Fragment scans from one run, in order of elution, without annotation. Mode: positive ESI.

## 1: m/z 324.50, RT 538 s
321.131,33.2  318.194,37.7  317.112,60.1  316.222,42.0  304.212,100.0  301.128,58.6
267.130,31.6  249.097,41.3  221.144,41.2  177.111,42.8  133.086,70.2  89.057,50.4
85.026,32.0  59.058,33.1

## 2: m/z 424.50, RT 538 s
421.765,14.8  421.260,65.2  413.750,16.4  413.252,60.5  412.748,98.7  405.236,18.7
404.736,47.8  404.237,100.0  401.203,16.0  221.143,16.7  177.112,33.2  133.087,75.7
131.071,15.4  89.060,60.6

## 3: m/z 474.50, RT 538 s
466.278,27.2  465.269,41.1  463.153,30.0  457.263,23.7  447.123,27.2  446.122,29.5
445.123,71.8  443.283,100.0  429.089,51.3  369.126,23.0  342.018,23.8  341.017,77.7
133.085,29.8  89.058,26.4

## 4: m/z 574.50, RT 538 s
570.337,29.2  569.262,41.7  567.832,34.0  567.341,57.5  564.361,100.0  562.347,71.6
561.262,46.9  553.831,73.9  550.797,35.5  545.318,52.3  542.285,39.9  177.111,39.8
133.085,93.8  89.058,57.4

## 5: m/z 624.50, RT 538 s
617.346,17.7  613.301,17.7  612.179,31.9  611.188,49.4  610.190,100.0  609.389,30.0
608.388,64.1  605.286,25.9  604.355,42.2  591.362,22.6  579.543,19.8  356.076,19.9
355.074,56.5  133.087,18.6

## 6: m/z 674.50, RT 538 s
664.270,41.8  663.769,70.1  663.270,100.0  657.360,25.0  654.756,20.3  652.411,66.8
635.382,27.7  611.245,51.9  610.742,38.0  497.194,23.3  253.118,73.9  177.109,26.8
133.083,29.8  120.079,91.7

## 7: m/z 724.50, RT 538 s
721.381,3.1  720.391,9.4  719.389,22.2  718.376,35.4  717.370,100.0  714.335,5.3
713.341,13.5  702.396,7.3  701.399,17.5  701.220,3.3  177.110,5.9  133.086,6.8

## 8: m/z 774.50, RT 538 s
765.439,3.6  764.417,8.1  763.408,23.5  762.400,36.8  761.394,100.0  759.363,3.4
758.368,6.2  757.367,18.3

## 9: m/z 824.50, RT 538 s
821.519,4.5  817.503,4.6  809.493,3.8  808.476,16.3  807.465,29.1  804.390,5.8
804.176,4.1  803.488,3.7  803.393,21.1  802.397,37.0  801.995,3.8  801.391,100.0
801.256,3.5  798.001,3.5

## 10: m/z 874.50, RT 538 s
872.544,14.7  868.513,23.2  866.516,14.2  865.519,17.0  864.540,15.9  863.545,15.2
859.366,23.2  858.330,44.0  857.336,100.0  857.030,16.1  856.525,14.1  853.523,16.2
853.020,15.1  852.510,20.6

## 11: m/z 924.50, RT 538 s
917.539,60.0  916.523,56.7  915.230,100.0  914.556,68.0  914.245,49.7  913.869,54.5
913.539,79.3  912.537,91.4  910.242,79.0  909.549,54.6  907.062,71.5  905.561,67.8
904.552,65.6  900.889,51.3

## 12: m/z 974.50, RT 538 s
972.367,74.6  971.377,100.0  965.466,23.2  965.243,14.6  961.587,16.9  960.886,20.5
958.577,15.1  957.915,14.9  957.544,17.1  957.277,17.4  952.920,16.8  952.586,19.8
951.916,15.1  951.483,20.1

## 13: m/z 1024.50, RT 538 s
1021.321,50.6  1019.621,58.9  1018.612,100.0  1017.293,35.7  1015.254,43.1  1015.013,36.8
1013.975,40.8  1010.334,44.0  1009.492,37.6  1005.086,39.7  1003.956,43.9  1003.597,42.8
1001.595,48.0  989.261,40.3

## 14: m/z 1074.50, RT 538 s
1072.433,25.6  1071.428,60.4  1068.600,49.6  1067.576,100.0  1064.266,24.7  1063.783,39.5
1063.628,28.6  1063.515,56.3  1063.267,42.8  1063.016,19.6  1062.635,70.3  1053.519,48.9
1053.270,35.7  1053.017,33.9

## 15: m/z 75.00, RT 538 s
72.079,4.1  71.060,6.3  70.067,4.5  69.044,11.1  67.052,5.7  65.040,7.8
61.039,12.6  59.050,100.0  58.063,3.8  58.030,4.6  55.055,5.2  53.038,5.4
53.002,14.8

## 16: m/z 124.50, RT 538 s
122.073,6.9  121.091,9.8  121.030,7.9  118.087,100.0  114.070,6.3  109.069,6.2
91.055,8.0  83.056,8.4  73.065,13.0  72.080,13.8  65.038,12.4  59.074,20.3
59.049,14.8  58.066,52.5

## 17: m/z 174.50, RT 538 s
165.090,24.0  163.043,34.1  162.114,69.0  162.057,100.0  161.108,24.6  157.098,49.7
153.092,23.8  149.025,84.1  141.961,31.2  135.044,61.5  134.062,28.3  105.070,23.9
91.056,43.3  84.961,30.3

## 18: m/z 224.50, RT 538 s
222.113,20.9  221.082,23.6  219.058,30.0  205.162,47.3  201.045,22.6  193.087,100.0
188.073,36.7  179.070,81.4  165.053,38.4  159.089,26.1  159.067,26.7  149.024,48.8
141.008,27.0  132.078,20.6

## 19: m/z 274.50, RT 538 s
260.184,4.7  252.170,3.4  239.091,14.8  205.085,6.7  193.087,5.4  179.070,3.2
150.028,10.9  149.023,100.0  121.028,3.4  57.069,3.1

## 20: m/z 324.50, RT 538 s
321.150,51.2  318.195,27.4  317.121,40.2  315.143,26.3  313.166,26.2  304.215,71.6
301.136,100.0  283.105,37.0  255.112,31.2  177.117,30.7  163.072,30.3  133.085,29.5
112.895,26.5  89.060,31.4

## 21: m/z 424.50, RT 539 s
421.762,18.2  421.258,56.2  414.255,15.4  413.253,38.9  412.749,88.3  409.191,20.3
405.236,18.8  404.736,44.0  404.234,100.0  327.205,14.3  177.115,27.9  133.087,61.7
89.060,53.2  87.045,14.3

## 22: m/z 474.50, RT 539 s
465.267,100.0  457.265,34.3  447.127,33.3  446.120,49.9  445.124,97.9  443.288,93.5
430.091,27.9  429.094,47.6  369.126,27.3  342.019,25.0  341.019,85.3  147.065,29.6
133.085,41.0  89.061,24.9

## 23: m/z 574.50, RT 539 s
569.306,34.6  564.357,49.6  562.849,35.6  562.345,98.3  554.332,59.0  553.833,100.0
550.801,35.1  545.824,45.8  545.319,83.9  543.304,45.7  542.286,44.6  177.111,46.3
133.086,86.8  89.058,46.7

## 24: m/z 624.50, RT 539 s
614.362,16.6  612.183,46.9  611.321,20.5  611.189,54.1  610.386,20.1  610.187,100.0
609.391,22.3  608.389,58.3  606.371,23.5  604.358,44.8  356.073,20.7  355.072,61.6
221.086,16.1  133.086,22.6

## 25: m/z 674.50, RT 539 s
669.316,24.0  664.269,39.5  663.770,89.1  663.270,100.0  654.763,24.7  654.265,29.1
652.413,49.8  611.249,48.4  610.748,54.6  497.203,25.8  253.121,67.9  177.097,29.2
133.087,21.7  120.081,68.0

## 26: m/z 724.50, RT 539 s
720.400,9.0  719.379,24.6  718.376,33.1  717.770,6.1  717.370,100.0  714.335,7.3
713.337,14.6  709.786,5.8  702.397,8.8  701.397,15.6  699.292,11.2  698.793,15.9
177.097,8.2  133.085,7.6

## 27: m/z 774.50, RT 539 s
764.418,6.9  763.406,23.7  762.403,36.2  761.396,100.0  759.374,3.6  758.364,7.0
757.367,17.2

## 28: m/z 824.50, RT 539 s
824.490,95.4  822.490,4.0  821.503,6.3  811.488,3.5  809.474,6.3  808.474,16.1
807.465,24.0  805.409,3.8  804.410,6.9  803.393,21.7  803.238,3.6  802.395,39.3
801.393,100.0  797.491,3.9

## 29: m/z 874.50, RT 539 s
872.523,12.6  871.547,12.9  869.518,16.1  868.525,18.8  868.455,25.1  868.119,14.5
867.523,16.3  863.531,25.6  859.343,14.2  858.529,15.3  858.326,49.9  857.335,100.0
853.524,13.7  853.279,13.4

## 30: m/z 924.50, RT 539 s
919.562,48.2  918.539,54.2  915.564,82.1  915.231,71.9  914.898,59.9  913.548,80.2
913.061,52.8  912.555,100.0  910.570,58.9  910.255,57.8  909.891,62.9  905.572,63.8
901.536,64.5  900.854,54.5

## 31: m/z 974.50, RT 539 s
972.370,100.0  971.367,90.8  966.513,18.3  964.573,19.5  964.461,22.6  960.581,21.4
958.569,24.1  957.567,25.6  953.515,22.1  952.590,30.6  952.262,27.4  951.918,25.2
951.479,33.3  946.570,20.8

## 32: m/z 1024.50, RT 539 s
1020.612,69.9  1019.611,46.5  1018.598,100.0  1015.935,43.1  1015.572,39.9  1014.763,54.4
1014.496,77.5  1014.247,53.1  1013.993,58.6  1009.592,81.7  1005.243,43.9  1004.251,41.8
1002.274,47.1  1001.598,49.5

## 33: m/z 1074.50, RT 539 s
1072.447,35.4  1071.428,57.4  1070.604,27.7  1068.607,36.1  1068.547,29.5  1067.588,100.0
1064.298,37.4  1063.773,32.8  1063.526,48.1  1063.281,53.1  1062.635,58.5  1053.526,41.9
1053.286,47.9  1053.025,47.4

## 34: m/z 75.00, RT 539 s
73.065,3.4  70.064,7.2  69.043,20.3  67.049,3.3  61.036,8.3  60.080,3.9
60.057,8.0  60.044,7.5  59.050,100.0  58.062,4.7  56.023,3.5  55.055,6.4
53.040,6.6  53.000,8.5

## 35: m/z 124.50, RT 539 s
122.100,6.5  121.028,8.6  120.080,5.5  119.091,7.9  118.087,100.0  93.049,6.7
73.065,9.1  72.082,10.0  70.066,6.2  65.040,8.1  59.073,16.6  59.049,19.7
58.066,68.3  55.055,6.8

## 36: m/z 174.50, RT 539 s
163.120,35.0  163.041,46.9  162.114,100.0  162.054,84.3  153.088,44.5  149.021,74.8
135.042,74.4  130.066,41.8  118.083,44.5  105.069,27.3  93.063,31.2  91.054,57.1
79.053,28.2  77.038,28.4

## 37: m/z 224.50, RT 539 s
221.080,28.5  219.056,61.8  206.080,41.4  205.157,39.2  201.047,30.3  193.086,100.0
188.068,53.4  179.070,80.5  165.053,41.6  159.090,39.6  149.023,62.1  146.059,35.0
130.066,40.3  118.064,42.9

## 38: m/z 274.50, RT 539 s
270.278,3.3  260.185,4.5  251.189,4.5  239.091,19.8  206.092,3.2  205.086,14.3
193.087,7.5  179.071,4.2  150.025,11.6  149.023,100.0  121.027,3.9  59.050,3.1

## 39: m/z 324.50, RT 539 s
321.135,71.3  318.200,46.1  317.118,63.7  315.144,53.1  305.231,45.1  304.214,79.7
302.112,50.1  301.134,100.0  287.146,60.7  283.112,50.0  197.932,39.2  133.085,55.0
89.060,45.0  85.029,52.8

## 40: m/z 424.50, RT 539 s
421.257,77.8  414.249,19.7  413.750,18.5  413.250,78.8  412.748,98.5  409.193,22.4
405.230,20.7  404.734,29.9  404.234,100.0  177.114,32.3  155.068,18.1  133.087,87.3
89.060,68.1  87.045,21.9

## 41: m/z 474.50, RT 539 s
466.273,20.9  465.272,68.0  460.311,25.2  457.270,29.2  453.219,19.6  447.120,23.0
446.122,27.3  445.118,67.9  444.298,23.8  443.285,100.0  430.089,20.7  429.085,54.8
341.020,51.5  133.086,24.3

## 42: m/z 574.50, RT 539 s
569.309,43.4  567.331,56.8  564.365,40.3  562.851,45.4  562.346,100.0  554.832,31.3
554.335,70.1  553.831,98.4  553.244,30.5  545.820,45.7  545.318,93.9  177.114,36.0
133.086,84.1  89.060,50.1

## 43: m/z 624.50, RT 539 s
619.498,22.3  617.480,20.7  614.369,33.0  612.183,67.3  611.189,41.9  610.187,100.0
609.403,19.4  608.384,74.1  606.372,20.1  604.357,45.4  591.369,19.8  356.069,28.3
355.072,58.5  133.086,18.7

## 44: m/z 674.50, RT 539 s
669.306,27.1  664.274,46.0  663.773,79.8  663.274,100.0  654.769,26.2  654.267,39.0
652.419,64.4  611.252,47.3  610.750,50.0  497.204,26.8  324.158,27.2  253.121,48.8
177.090,49.3  120.082,58.3

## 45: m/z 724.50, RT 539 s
719.380,25.8  718.373,37.5  717.768,25.1  717.371,100.0  713.337,18.1  710.283,15.7
709.782,22.0  701.389,19.0  700.290,12.8  699.794,23.4  699.292,44.7  698.791,48.4
324.157,13.3  177.089,28.1

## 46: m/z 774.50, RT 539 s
765.439,3.4  764.416,7.8  763.404,23.2  762.399,33.5  761.393,100.0  758.366,6.6
757.363,19.2

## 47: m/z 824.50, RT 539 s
824.491,91.3  821.514,5.5  820.804,4.0  810.478,5.0  809.472,5.6  808.469,12.7
807.466,26.2  806.423,4.5  805.426,14.2  804.385,6.9  803.400,25.6  802.400,39.0
801.397,100.0  797.750,4.7

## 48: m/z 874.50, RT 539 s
872.528,13.4  869.525,14.7  868.526,16.6  866.531,18.5  863.535,19.4  863.215,13.6
862.848,15.7  859.335,32.7  858.329,55.6  857.333,100.0  856.517,15.5  853.526,18.8
853.032,15.4  852.523,15.2

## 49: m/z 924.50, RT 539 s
919.566,64.6  917.246,58.0  915.558,75.9  915.227,60.4  914.545,100.0  913.542,77.9
912.540,99.2  909.560,68.9  907.825,70.9  906.545,75.4  906.067,57.8  905.552,70.8
904.562,65.5  900.555,59.8

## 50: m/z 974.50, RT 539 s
972.362,98.6  971.381,100.0  970.578,27.5  967.573,22.4  966.252,23.8  965.477,31.1
964.467,53.5  959.535,19.2  958.551,18.2  957.885,33.7  957.544,27.8  956.247,19.1
954.568,26.0  951.485,33.7

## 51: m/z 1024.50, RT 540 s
1019.602,65.3  1018.604,100.0  1015.004,57.8  1014.747,31.6  1012.279,38.1  1011.978,31.6
1011.310,33.4  1009.513,39.0  1007.616,32.5  1005.594,45.3  1005.253,32.4  1004.276,33.2
1003.901,43.4  1001.593,33.4

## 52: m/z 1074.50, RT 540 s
1072.415,65.5  1071.974,22.9  1071.426,66.6  1068.614,42.7  1067.582,100.0  1063.777,27.3
1063.640,36.4  1063.539,69.9  1063.285,46.9  1063.018,25.1  1062.637,82.9  1053.525,37.5
1053.274,43.0  1053.020,43.0

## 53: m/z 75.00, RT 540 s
73.067,3.7  72.045,5.0  69.044,19.8  65.039,3.5  61.038,8.4  60.080,5.4
60.060,4.2  60.046,7.4  59.050,100.0  57.056,3.4  55.050,3.2  53.039,3.9
53.002,12.2

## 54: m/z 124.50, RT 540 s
122.094,8.2  119.087,10.0  118.084,100.0  93.054,7.8  91.052,8.7  86.061,8.8
77.037,7.1  73.064,10.3  72.079,6.9  70.064,6.4  65.036,12.7  59.072,15.4
59.048,17.7  58.064,51.2

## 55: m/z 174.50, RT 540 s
170.095,44.6  164.135,29.7  163.109,30.6  163.042,45.3  162.110,76.7  162.053,100.0
149.022,63.1  143.077,28.6  135.042,67.8  134.058,30.7  133.065,26.9  130.061,28.1
117.058,28.7  77.038,25.5

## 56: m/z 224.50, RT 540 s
219.056,40.5  206.080,38.7  205.158,46.0  193.085,100.0  188.069,48.2  179.069,79.5
170.060,23.4  165.051,30.8  159.092,26.3  149.022,61.7  146.059,37.9  141.005,23.5
130.064,55.6  118.062,33.4

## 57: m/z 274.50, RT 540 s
260.192,4.3  251.197,4.6  239.094,16.5  205.088,6.1  193.087,5.7  179.070,4.7
161.096,3.7  150.028,12.0  149.024,100.0  121.030,3.2

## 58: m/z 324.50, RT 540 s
317.122,57.6  311.136,50.7  307.281,42.5  304.211,54.8  301.137,100.0  297.154,38.8
283.177,47.0  283.113,55.6  199.166,41.9  185.113,41.6  181.074,32.8  133.087,52.5
112.896,37.2  89.059,55.8

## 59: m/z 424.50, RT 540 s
421.258,50.5  421.180,22.6  415.251,36.3  413.250,48.1  412.744,77.0  404.737,48.1
404.233,100.0  385.162,21.4  371.218,22.1  263.148,22.3  185.118,26.9  177.110,34.0
133.085,77.9  89.060,64.7

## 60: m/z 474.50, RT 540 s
465.266,96.7  460.307,30.8  457.272,42.9  453.208,29.7  447.123,33.2  446.126,52.3
445.122,91.0  444.293,35.4  443.287,100.0  430.093,31.2  429.092,55.5  341.019,80.3
133.085,38.0  89.060,27.5

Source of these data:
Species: Homo sapiens
MS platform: TripleTOF 5600+
This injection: material: serum; clinical group: NASH with hepatocellular carcinoma; method: SWATH positive mode
Data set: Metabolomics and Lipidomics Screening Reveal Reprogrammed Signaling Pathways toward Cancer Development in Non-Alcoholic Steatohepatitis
